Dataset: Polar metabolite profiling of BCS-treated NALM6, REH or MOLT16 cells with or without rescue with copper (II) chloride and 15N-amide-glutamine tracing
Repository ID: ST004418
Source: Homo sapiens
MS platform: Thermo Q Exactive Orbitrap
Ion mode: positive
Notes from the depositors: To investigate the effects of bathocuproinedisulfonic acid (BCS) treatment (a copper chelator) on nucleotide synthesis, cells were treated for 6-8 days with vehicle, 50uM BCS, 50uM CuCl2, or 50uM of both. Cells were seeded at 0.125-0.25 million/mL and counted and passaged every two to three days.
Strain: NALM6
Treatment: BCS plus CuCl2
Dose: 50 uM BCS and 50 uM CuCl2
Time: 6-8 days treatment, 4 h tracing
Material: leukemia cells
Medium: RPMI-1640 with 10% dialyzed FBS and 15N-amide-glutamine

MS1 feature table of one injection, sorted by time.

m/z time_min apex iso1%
247.128 8.07 3.2e5 -
144.066 8.07 2.6e5 -
261.107 8.07 2.6e5 -
329.060 8.07 2.2e5 -
146.045 8.07 2.0e5 -
245.126 8.07 1.8e5 -
112.039 8.07 1.8e5 -
304.113 8.07 1.5e5 -
205.082 8.07 1.2e5 -
387.121 8.07 1.1e5 -
385.127 8.07 1.0e5 -
347.107 8.07 9.9e4 -
351.042 8.07 9.6e4 -
166.061 8.07 8.1e4 -
191.038 8.07 7.8e4 -
146.081 8.07 7.7e4 -
123.041 8.07 7.3e4 -
244.128 8.07 6.6e4 -
149.027 8.09 5.2e5 -
348.091 8.09 2.0e5 -
370.073 8.09 7.3e4 -
172.067 8.14 5.0e5 -
85.076 8.14 4.9e5 -
810.129 8.14 2.1e5 -
236.014 8.14 1.7e5 -
205.191 8.14 8.0e4 -
278.026 8.14 8.0e4 -
230.065 8.17 2.3e5 -
215.055 8.17 1.7e5 -
307.039 8.17 1.4e5 -
185.045 8.17 8.3e4 -
229.062 8.17 7.5e4 -
163.112 8.17 7.3e4 -
233.084 8.17 6.5e4 -
123.055 8.22 4.5e5 -
149.035 8.22 2.7e5 -
204.064 8.22 2.4e5 -
216.050 8.22 2.0e5 -
109.040 8.22 1.6e5 -
375.082 8.22 1.5e5 -
192.040 8.22 1.3e5 -
235.092 8.29 4.9e5 -
160.061 8.29 4.7e5 -
269.039 8.29 2.9e5 -
438.099 8.29 2.5e5 -
347.087 8.29 2.3e5 -
243.047 8.29 1.8e5 -
156.049 8.29 1.5e5 -
185.064 8.29 1.0e5 -
722.506 8.29 1.0e5 -
680.474 8.29 1.0e5 -
173.021 8.29 8.8e4 -
280.114 8.29 8.4e4 -
306.013 8.29 7.9e4 -
309.226 8.29 7.8e4 -
403.097 8.29 7.7e4 -
312.113 8.29 7.1e4 -
308.096 8.29 6.9e4 -
81.045 8.32 4.2e5 -
99.055 8.32 2.5e5 -
180.087 8.32 2.5e5 -
74.060 8.32 1.8e5 -
262.102 8.32 1.3e5 -
500.105 8.32 1.2e5 -
290.098 8.32 8.7e4 -
85.028 8.32 8.5e4 -
88.076 8.34 6.5e5 -
236.076 8.34 6.1e5 13
319.004 8.34 5.8e5 -
84.044 8.34 5.2e5 -
326.087 8.34 4.5e5 -
90.055 8.34 2.0e5 -
132.102 8.34 1.8e5 -
305.000 8.34 1.7e5 -
85.076 8.34 1.6e5 -
86.060 8.34 1.4e5 -
399.086 8.34 1.3e5 -
297.096 8.34 1.0e5 -
139.119 8.34 8.6e4 -
430.090 8.34 8.3e4 -
302.051 8.34 8.2e4 -
156.072 8.34 7.9e4 -
361.207 8.34 7.8e4 -
328.103 8.34 7.0e4 -
104.071 8.36 6.1e5 -
100.112 8.36 4.0e5 -
298.092 8.36 3.4e5 -
143.045 8.36 2.4e5 -
303.048 8.36 2.1e5 -
472.109 8.36 1.9e5 -
332.096 8.36 1.3e5 -
236.150 8.36 1.1e5 -
295.112 8.36 9.3e4 -
192.043 8.39 2.6e5 -
666.130 8.39 1.7e5 -
102.128 8.39 1.2e5 -
223.092 8.39 8.4e4 -
89.035 8.39 8.3e4 -
90.091 8.39 7.8e4 -
331.043 8.41 2.3e5 -
192.042 8.41 2.0e5 -
192.058 8.41 1.7e5 -
354.082 8.44 7.8e5 12
214.071 8.44 3.0e5 -
359.038 8.44 2.7e5 -
353.086 8.44 2.0e5 -
359.070 8.44 1.8e5 -
199.072 8.44 1.4e5 -
193.048 8.44 1.3e5 -
325.091 8.44 1.1e5 -
181.061 8.44 9.9e4 -
247.139 8.44 9.4e4 -
192.062 8.44 8.2e4 -
327.007 8.44 7.3e4 -
786.595 8.44 7.2e4 -
528.101 8.44 6.8e4 -
358.041 8.44 6.5e4 -
277.102 8.46 2.2e5 -
397.072 8.46 1.4e5 -
322.105 8.46 1.1e5 -
357.080 8.46 7.5e4 -
392.117 8.46 6.6e4 -
358.054 8.46 6.5e4 -
337.087 8.51 2.2e5 -
364.097 8.51 2.2e5 -
185.092 8.54 7.6e5 -
249.108 8.54 6.3e5 -
136.087 8.54 6.1e5 -
151.098 8.54 6.0e5 -
154.098 8.54 5.5e5 -
125.071 8.54 5.1e5 -
126.103 8.54 4.7e5 -
126.066 8.54 4.3e5 -
127.087 8.54 4.2e5 -
138.066 8.54 4.1e5 -
155.093 8.54 4.1e5 -
203.103 8.54 3.9e5 -
123.067 8.54 3.9e5 -
169.109 8.54 3.9e5 -
163.098 8.54 3.6e5 -
167.093 8.54 3.6e5 -
170.093 8.54 3.3e5 -
149.082 8.54 3.1e5 -
138.103 8.54 3.0e5 -
150.103 8.54 3.0e5 -
166.098 8.54 3.0e5 -
152.082 8.54 3.0e5 -
418.960 8.54 2.9e5 -
445.977 8.54 2.9e5 -
194.104 8.54 2.9e5 -
125.082 8.54 2.8e5 -
165.114 8.54 2.7e5 -
175.098 8.54 2.7e5 -
292.113 8.54 2.7e5 -
139.098 8.54 2.6e5 -
265.102 8.54 2.6e5 -
181.109 8.54 2.5e5 -
193.109 8.54 2.5e5 -
155.082 8.54 2.4e5 -
143.082 8.54 2.4e5 -
168.113 8.54 2.4e5 -
190.109 8.54 2.4e5 -
213.087 8.54 2.3e5 -
128.082 8.54 2.3e5 -
814.930 8.54 2.3e5 -
153.114 8.54 2.3e5 -
197.104 8.54 2.2e5 -
165.077 8.54 2.2e5 -
137.071 8.54 2.2e5 -
208.119 8.54 2.2e5 -
178.109 8.54 2.2e5 -
336.072 8.54 2.2e5 -
142.061 8.54 2.1e5 -
142.098 8.54 2.0e5 -
184.108 8.54 2.0e5 -
177.114 8.54 1.9e5 -
209.104 8.54 1.9e5 -
148.087 8.54 1.9e5 -
220.119 8.54 1.9e5 -
139.087 8.54 1.8e5 -
202.109 8.54 1.8e5 -
309.064 8.54 1.8e5 -
124.051 8.54 1.8e5 -
195.088 8.54 1.8e5 -
303.081 8.54 1.8e5 -
216.087 8.54 1.8e5 -
308.077 8.54 1.7e5 -
191.093 8.54 1.7e5 -
173.082 8.54 1.7e5 -
295.048 8.54 1.7e5 -
161.092 8.54 1.6e5 -
164.082 8.54 1.6e5 -
217.119 8.54 1.6e5 -
273.071 8.54 1.5e5 -
176.093 8.54 1.5e5 -
145.100 8.54 1.5e5 -
178.098 8.54 1.5e5 -
161.082 8.54 1.5e5 -
188.093 8.54 1.5e5 -
313.033 8.54 1.5e5 -
